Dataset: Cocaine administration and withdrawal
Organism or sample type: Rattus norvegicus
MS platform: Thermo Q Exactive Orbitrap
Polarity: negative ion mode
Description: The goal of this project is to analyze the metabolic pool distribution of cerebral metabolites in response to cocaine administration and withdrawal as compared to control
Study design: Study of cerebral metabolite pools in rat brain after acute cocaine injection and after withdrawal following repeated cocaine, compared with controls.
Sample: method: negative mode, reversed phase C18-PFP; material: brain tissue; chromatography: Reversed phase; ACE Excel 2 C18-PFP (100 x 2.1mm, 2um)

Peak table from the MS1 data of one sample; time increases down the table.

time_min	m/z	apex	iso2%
5.77	241.3	1.1e4	-
5.77	435.2	1.0e4	-
5.77	563.7	1.0e4	-
5.77	293.3	1.0e4	-
5.77	690.7	9.8e3	-
5.77	617.8	9.6e3	-
5.77	707.5	9.4e3	-
5.77	610.2	9.0e3	-
5.77	866.5	6.6e3	-
5.77	504.5	6.5e3	-
5.77	921.2	5.9e3	-
5.77	998.9	5.8e3	-
5.77	141.1	5.6e3	-
5.77	414.5	5.5e3	-
5.78	898.0	2.8e4	-
5.78	89.0	1.6e4	-
5.78	847.8	1.5e4	-
5.78	792.7	1.3e4	-
5.78	858.7	1.3e4	-
5.78	473.2	1.2e4	-
5.78	619.7	1.1e4	-
5.78	881.4	1.1e4	-
5.78	894.2	9.7e3	-
5.78	852.2	8.9e3	-
5.78	973.0	8.2e3	-
5.78	229.1	8.0e3	-
5.78	688.4	6.8e3	-
5.79	846.6	1.6e4	-
5.79	919.1	1.4e4	-
5.79	627.4	1.3e4	-
5.79	607.6	1.3e4	-
5.79	837.6	1.3e4	-
5.79	674.1	1.2e4	-
5.79	943.4	1.2e4	-
5.79	774.6	1.2e4	-
5.79	821.5	1.2e4	-
5.79	538.7	1.1e4	-
5.79	879.1	9.9e3	-
5.79	893.5	9.9e3	-
5.79	999.7	9.4e3	-
5.79	984.7	9.2e3	-
5.79	781.6	8.9e3	-
5.79	800.4	8.7e3	-
5.79	681.6	7.4e3	-
5.79	807.4	7.2e3	-
5.79	792.4	6.1e3	-
5.79	678.7	5.6e3	-
5.79	123.0	5.6e3	-
5.80	925.7	2.1e4	-
5.80	917.3	1.9e4	-
5.80	906.4	1.5e4	-
5.80	882.4	1.5e4	-
5.80	966.0	1.3e4	-
5.80	900.2	1.3e4	-
5.80	892.8	1.1e4	-
5.80	713.6	1.0e4	-
5.80	972.6	1.0e4	-
5.80	801.5	9.9e3	-
5.80	850.3	9.7e3	-
5.80	975.1	9.7e3	-
5.80	994.4	9.0e3	-
5.80	995.9	8.4e3	-
5.80	861.9	4.0e4	-
5.80	891.3	2.5e4	-
5.80	947.1	1.5e4	-
5.80	673.3	1.1e4	-
5.80	856.2	9.4e3	-
5.80	964.7	8.8e3	-
5.80	682.8	8.3e3	-
5.80	829.8	7.9e3	-
5.80	462.5	7.1e3	-
5.80	870.3	6.8e3	-
5.80	247.2	6.7e3	-
5.80	223.2	6.5e3	-
5.80	803.6	6.1e3	-
5.81	392.7	2.5e4	-
5.81	227.2	2.4e4	-
5.81	630.1	2.2e4	-
5.81	370.4	2.2e4	-
5.81	967.6	1.7e4	-
5.81	857.6	1.6e4	-
5.81	644.0	1.5e4	-
5.81	656.7	1.4e4	-
5.81	896.2	1.4e4	-
5.81	429.0	1.2e4	-
5.81	788.7	1.2e4	-
5.81	651.6	1.1e4	-
5.81	639.5	9.5e3	-
5.81	434.7	8.8e3	-
5.81	950.3	7.7e3	-
5.81	770.2	7.4e3	-
5.81	585.2	5.8e3	-
5.81	736.8	5.7e3	-
5.82	371.0	3.0e4	-
5.82	273.3	2.9e4	-
5.82	568.1	2.2e4	-
5.82	369.1	2.1e4	-
5.82	820.4	1.5e4	-
5.82	992.0	1.3e4	-
5.82	328.2	1.3e4	-
5.82	703.6	1.2e4	-
5.82	663.6	1.2e4	-
5.82	526.5	1.1e4	-
5.82	361.4	9.9e3	-
5.82	653.0	9.9e3	-
5.82	964.3	9.0e3	-
5.82	137.1	8.2e3	-
5.82	557.4	7.8e3	-
5.82	683.7	7.0e3	-
5.82	556.1	3.9e4	-
5.82	919.7	1.8e4	-
5.82	443.4	1.3e4	-
5.82	797.4	1.2e4	-
5.82	802.7	1.0e4	-
5.82	978.3	1.0e4	-
5.82	972.3	9.7e3	-
5.82	437.3	9.5e3	-
5.82	578.0	9.4e3	-
5.82	995.1	8.9e3	-
5.82	842.5	8.2e3	-
5.82	693.2	7.7e3	-
5.82	895.2	7.1e3	-
5.82	221.2	6.2e3	-
5.82	725.5	6.1e3	-
5.83	570.1	2.3e4	-
5.83	939.4	1.5e4	-
5.83	927.0	1.2e4	-
5.83	838.8	1.2e4	-
5.83	988.2	1.0e4	-
5.83	509.2	6.8e3	-
5.83	507.5	6.2e3	-
5.83	880.5	5.9e3	-
5.83	181.1	5.7e3	-
5.84	887.7	2.7e4	-
5.84	787.5	1.5e4	-
5.84	932.3	1.4e4	-
5.84	899.0	1.4e4	-
5.84	912.2	1.2e4	-
5.84	943.0	1.1e4	-
5.84	658.1	1.1e4	-
5.84	441.2	9.2e3	-
5.84	609.3	7.8e3	-
5.84	933.9	7.0e3	-
5.84	697.6	6.0e3	-
5.84	115.0	1.9e4	-
5.84	960.9	1.4e4	-
5.84	925.0	1.1e4	-
5.84	962.3	1.1e4	-
5.84	921.9	8.2e3	-
5.84	730.7	6.7e3	-
5.84	201.1	6.6e3	-
5.84	474.4	6.0e3	-
5.85	905.5	3.8e4	-
5.85	673.6	1.9e4	-
5.85	846.2	1.5e4	-
5.85	669.0	1.3e4	-
5.85	879.4	1.0e4	-
5.85	687.5	8.0e3	-
5.85	468.5	7.8e3	-
5.85	399.2	7.7e3	-
5.85	803.5	6.8e3	-
5.86	915.2	3.5e4	-
5.86	826.1	2.6e4	-
5.86	923.3	2.0e4	-
5.86	955.2	1.5e4	-
5.86	748.7	1.1e4	-
5.86	524.4	6.9e3	-
5.86	431.3	6.4e3	-
5.86	796.9	6.2e3	-
5.87	632.7	3.5e4	-
5.87	786.5	2.5e4	-
5.87	401.4	2.3e4	-
5.87	987.8	1.6e4	-
5.87	984.4	1.3e4	-
5.87	473.4	1.2e4	-
5.87	942.1	1.1e4	-
5.87	265.3	1.0e4	-
5.87	702.0	9.5e3	-
5.87	677.5	7.8e3	-
5.87	670.5	6.7e3	-
5.87	622.6	4.0e4	-
5.87	864.4	3.2e4	-
5.87	623.7	2.7e4	-
5.87	818.0	2.4e4	-
5.87	395.2	1.7e4	-
5.87	899.9	1.5e4	-
5.87	819.5	1.5e4	-
5.87	357.7	1.5e4	-
5.87	985.2	1.4e4	-
5.87	968.0	1.4e4	-
5.87	906.7	1.4e4	-
5.87	972.7	1.4e4	-
5.87	199.1	1.3e4	-
5.87	994.0	1.2e4	-
5.87	643.1	1.2e4	-
5.87	732.8	1.2e4	-
5.87	775.0	1.0e4	-
5.87	425.4	8.7e3	-
5.87	961.7	7.2e3	-
5.87	808.1	6.4e3	-
